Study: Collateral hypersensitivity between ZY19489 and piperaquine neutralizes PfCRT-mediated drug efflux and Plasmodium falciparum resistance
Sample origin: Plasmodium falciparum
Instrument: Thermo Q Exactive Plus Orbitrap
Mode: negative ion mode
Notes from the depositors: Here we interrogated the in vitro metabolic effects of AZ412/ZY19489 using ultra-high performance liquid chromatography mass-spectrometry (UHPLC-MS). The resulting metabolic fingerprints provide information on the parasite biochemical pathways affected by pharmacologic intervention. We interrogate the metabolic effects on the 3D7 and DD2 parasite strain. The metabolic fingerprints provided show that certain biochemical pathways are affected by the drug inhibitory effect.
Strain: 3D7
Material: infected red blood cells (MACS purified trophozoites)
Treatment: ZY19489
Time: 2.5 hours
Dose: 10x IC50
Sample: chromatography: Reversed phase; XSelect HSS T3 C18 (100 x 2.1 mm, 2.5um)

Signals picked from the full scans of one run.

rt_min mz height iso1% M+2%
19.38 408.280 1.4e5 - -
19.38 394.295 1.1e5 - -
19.38 622.519 8.4e4 - -
19.38 258.208 7.4e4 - -
19.38 255.172 5.9e4 - -
19.38 387.305 5.9e4 - -
19.38 318.193 5.8e4 - -
19.38 351.225 5.6e4 - -
19.39 320.224 3.0e5 - -
19.39 349.227 1.6e5 - -
19.39 661.566 7.5e4 - -
19.40 459.271 4.1e5 20 -
19.40 702.520 2.2e5 51 -
19.40 458.275 2.0e5 - -
19.40 575.420 1.6e5 42 -
19.40 697.541 1.4e5 43 -
19.40 268.229 1.3e5 - -
19.40 480.218 9.9e4 - -
19.40 659.478 6.7e4 - -
19.40 313.167 6.3e4 - -
19.40 524.231 6.0e4 - -
19.40 482.283 5.6e4 - -
19.41 384.244 5.5e5 21 33
19.41 411.263 1.5e5 - -
19.41 596.539 1.3e5 - -
19.41 427.355 1.0e5 - -
19.41 473.200 8.2e4 - -
19.42 297.219 4.9e5 17 -
19.42 636.462 1.4e5 - -
19.42 321.214 1.2e5 - -
19.42 413.340 1.1e5 - -
19.42 767.452 1.0e5 - -
19.42 401.267 9.9e4 - -
19.42 290.177 9.1e4 - -
19.42 510.393 7.5e4 - -
19.42 455.387 6.8e4 - -
19.42 414.299 6.2e4 - -
19.42 762.473 6.2e4 - -
19.42 400.283 5.5e4 - -
19.43 726.498 3.7e5 50 10
19.43 373.264 3.2e5 23 37
19.43 319.217 3.2e5 - -
19.43 283.240 2.7e5 17 -
19.43 640.351 2.6e5 37 -
19.43 337.287 1.2e5 - -
19.43 690.367 1.2e5 50 -
19.43 321.227 1.0e5 - -
19.43 623.441 9.1e4 - -
19.43 426.250 8.4e4 - -
19.43 321.219 7.1e4 - -
19.43 559.377 6.5e4 - -
19.43 330.249 6.3e4 - -
19.43 382.186 6.0e4 - -
19.43 469.240 6.0e4 - -
19.43 332.184 5.9e4 - -
19.43 345.154 5.9e4 - -
19.43 461.184 5.5e4 - -
19.44 305.165 3.7e5 16 31
19.44 329.209 2.8e5 16 -
19.44 341.318 2.6e5 21 -
19.44 358.225 2.5e5 20 16
19.44 509.361 2.4e5 31 -
19.44 449.175 2.3e5 26 33
19.44 448.327 2.1e5 20 -
19.44 332.272 1.5e5 - -
19.44 501.251 1.4e5 - -
19.44 322.276 1.2e5 - -
19.44 496.341 1.2e5 - -
19.44 447.331 1.1e5 - -
19.44 668.383 9.6e4 - -
19.44 555.298 8.5e4 - -
19.44 344.260 7.7e4 - -
19.44 517.226 7.7e4 - -
19.44 582.487 7.1e4 - -
19.44 346.239 6.9e4 - -
19.44 339.267 6.1e4 - -
19.44 537.393 5.9e4 - -
19.45 368.293 2.2e5 - -
19.45 415.283 1.4e5 - -
19.45 400.291 8.6e4 - -
19.45 293.224 6.8e4 - -
19.45 347.212 6.6e4 - -
19.45 277.145 6.0e4 - -
19.46 315.266 3.4e5 18 -
19.46 333.220 1.7e5 - -
19.46 479.387 1.4e5 - -
19.46 753.259 1.3e5 43 -
19.46 481.366 6.6e4 - -
19.47 303.230 4.5e5 16 -
19.47 316.250 4.4e5 22 -
19.47 256.229 9.2e4 - -
19.47 485.234 8.4e4 - -
19.47 579.513 8.2e4 - -
19.47 362.256 7.9e4 - -
19.47 441.299 5.8e4 - -
19.47 406.225 5.5e4 - -
19.48 389.259 3.9e5 22 30
19.48 250.146 2.6e5 - -
19.48 302.190 2.0e5 32 30
19.48 302.235 1.7e5 - -
19.48 382.225 1.1e5 - -
19.48 318.172 9.8e4 - -
19.48 416.278 8.8e4 - -
19.48 276.198 7.4e4 - -
19.48 641.383 6.5e4 - -
19.48 279.172 5.7e4 - -
19.48 391.238 5.5e4 - -
19.49 363.230 2.0e5 24 -
19.49 630.367 1.3e5 - -
19.49 426.324 1.3e5 - -
19.49 483.382 1.3e5 - -
19.49 420.223 1.2e5 - -
19.49 403.190 1.2e5 - -
19.49 499.377 7.6e4 - -
19.49 320.201 6.6e4 - -
19.49 267.209 6.2e4 - -
19.49 330.209 6.1e4 - -
19.49 289.195 6.1e4 - -
19.49 494.398 5.9e4 - -
19.49 500.408 5.8e4 - -
19.49 405.254 5.8e4 - -
19.50 449.151 5.7e5 20 -
19.50 322.186 5.1e5 12 -
19.50 395.329 2.4e5 25 -
19.50 333.202 2.1e5 - -
19.50 320.209 1.7e5 - -
19.50 350.283 1.1e5 - -
19.50 332.205 9.8e4 - -
19.50 369.313 7.0e4 - -
19.50 388.234 6.2e4 - -
19.50 419.227 6.1e4 - -
19.50 465.299 5.5e4 - -
19.51 321.190 2.7e5 - -
19.51 409.345 1.9e5 - -
19.51 294.220 1.5e5 - -
19.51 317.224 1.3e5 - -
19.51 476.184 1.1e5 - -
19.51 379.225 8.5e4 - -
19.51 466.367 7.1e4 - -
19.51 466.330 6.2e4 - -
19.51 298.164 5.9e4 - -
19.52 281.224 4.8e5 19 -
19.52 480.346 3.3e5 29 -
19.52 288.219 3.1e5 18 -
19.52 301.206 1.4e5 - -
19.52 482.398 1.0e5 - -
19.52 317.201 7.4e4 - -
19.52 278.213 7.2e4 - -
19.52 336.196 7.1e4 - -
19.52 328.178 6.4e4 - -
19.53 740.513 1.4e5 47 -
19.53 593.528 1.4e5 - -
19.53 349.214 8.8e4 - -
19.53 543.476 7.8e4 - -
19.53 357.249 6.7e4 - -
19.54 592.544 2.4e5 41 -
19.54 336.219 2.3e5 - -
19.54 362.218 1.7e5 - -
19.54 608.539 9.4e4 - -
19.54 637.456 9.3e4 - -
19.54 610.555 7.3e4 - -
19.54 781.467 7.3e4 - -
19.54 304.194 7.2e4 - -
19.54 361.221 7.1e4 - -
19.55 415.319 5.7e5 24 -
19.55 432.332 5.0e5 20 -
19.55 408.311 3.4e5 20 -
19.55 431.336 2.4e5 - -
19.55 716.537 1.5e5 - -
19.55 663.472 1.2e5 - -
19.55 406.244 1.2e5 - -
19.55 545.284 1.2e5 - -
19.55 633.498 1.1e5 - -
19.55 555.476 8.3e4 - -
19.55 649.493 7.8e4 - -
19.55 553.460 7.6e4 - -
19.55 656.488 7.4e4 - -
19.55 440.359 6.0e4 - -
19.55 723.531 5.5e4 - -
19.55 405.247 5.4e4 - -
19.56 471.293 4.1e5 - -
19.56 650.477 3.8e5 41 -
19.56 386.329 3.0e5 - -
19.56 467.187 3.0e5 30 -
19.56 500.282 2.6e5 - -
19.56 647.539 2.4e5 44 -
19.56 668.488 1.9e5 38 -
19.56 403.238 1.7e5 - -
19.56 609.523 1.7e5 35 -
19.56 576.403 1.7e5 39 -
19.56 688.493 1.6e5 44 -
19.56 624.461 1.6e5 - -
19.56 721.551 1.6e5 45 -
19.56 429.279 1.6e5 - -
19.56 782.712 1.4e5 49 -
19.56 544.288 1.3e5 - -
19.56 583.507 1.1e5 - -
19.56 649.555 1.1e5 - -
19.56 716.558 1.1e5 - -
19.56 694.576 1.1e5 - -
